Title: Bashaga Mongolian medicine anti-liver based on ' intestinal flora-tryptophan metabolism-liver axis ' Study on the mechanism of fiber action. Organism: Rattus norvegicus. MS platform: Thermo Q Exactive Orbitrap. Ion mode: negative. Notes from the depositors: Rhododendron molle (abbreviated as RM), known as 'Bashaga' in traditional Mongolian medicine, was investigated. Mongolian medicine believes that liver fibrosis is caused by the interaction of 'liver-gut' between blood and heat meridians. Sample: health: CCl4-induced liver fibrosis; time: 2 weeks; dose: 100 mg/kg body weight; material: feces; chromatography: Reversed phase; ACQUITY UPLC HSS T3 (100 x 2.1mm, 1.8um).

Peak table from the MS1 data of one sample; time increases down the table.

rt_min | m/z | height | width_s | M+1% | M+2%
0.16 | 343.8362 | 7.1e4 | 64 | - | -
0.41 | 103.9188 | 3.7e5 | 30 | - | -
0.41 | 155.8643 | 4.2e4 | 56 | - | -
0.52 | 299.7300 | 5.3e4 | 50 | - | -
0.70 | 114.9327 | 3.1e5 | 24 | - | -
0.70 | 118.9255 | 1.6e5 | 50 | - | -
0.81 | 216.8802 | 7.7e4 | 61 | - | -
0.85 | 274.8587 | 2.8e4 | 28 | - | -
0.88 | 249.8915 | 5.8e4 | 58 | - | -
0.88 | 116.9316 | 4.9e4 | 24 | - | -
0.88 | 116.9240 | 3.0e4 | 36 | - | -
0.88 | 176.8576 | 3.0e4 | 46 | - | -
0.99 | 103.9188 | 3.0e5 | 24 | - | -
0.99 | 218.8757 | 6.6e4 | 54 | - | -
1.02 | 102.9474 | 1.2e5 | 66 | - | -
1.02 | 245.9027 | 6.5e4 | 56 | - | -
1.06 | 246.8950 | 6.4e4 | 56 | - | -
1.13 | 292.8961 | 2.6e5 | 23 | - | -
1.13 | 247.8986 | 9.5e4 | 13 | - | -
1.13 | 309.8862 | 7.0e4 | 8 | - | -
1.17 | 304.9080 | 4.2e5 | 13 | - | -
1.17 | 412.8642 | 2.6e5 | 8 | - | -
1.17 | 316.8939 | 2.4e5 | 8 | - | -
1.17 | 489.9152 | 2.4e5 | 8 | - | -
1.17 | 278.9150 | 2.2e5 | 8 | - | -
1.17 | 184.9024 | 2.0e5 | 13 | - | -
1.17 | 299.8841 | 1.6e5 | 8 | - | -
1.17 | 164.9338 | 1.3e5 | 17 | - | -
1.17 | 459.8704 | 1.2e5 | 8 | - | -
1.17 | 266.9245 | 1.2e5 | 8 | - | -
1.17 | 414.8611 | 1.1e5 | 15 | - | -
1.17 | 165.9387 | 1.1e5 | 10 | - | -
1.17 | 501.8501 | 7.7e4 | 13 | - | -
1.17 | 303.9115 | 7.7e4 | 15 | - | -
1.17 | 201.8926 | 7.4e4 | 10 | - | -
1.17 | 317.9167 | 7.1e4 | 13 | - | -
1.17 | 118.9649 | 6.9e4 | 15 | - | -
1.17 | 178.9480 | 6.5e4 | 19 | - | -
1.20 | 262.9546 | 5.3e5 | 8 | 9 | -
1.20 | 532.8739 | 5.1e5 | 8 | - | -
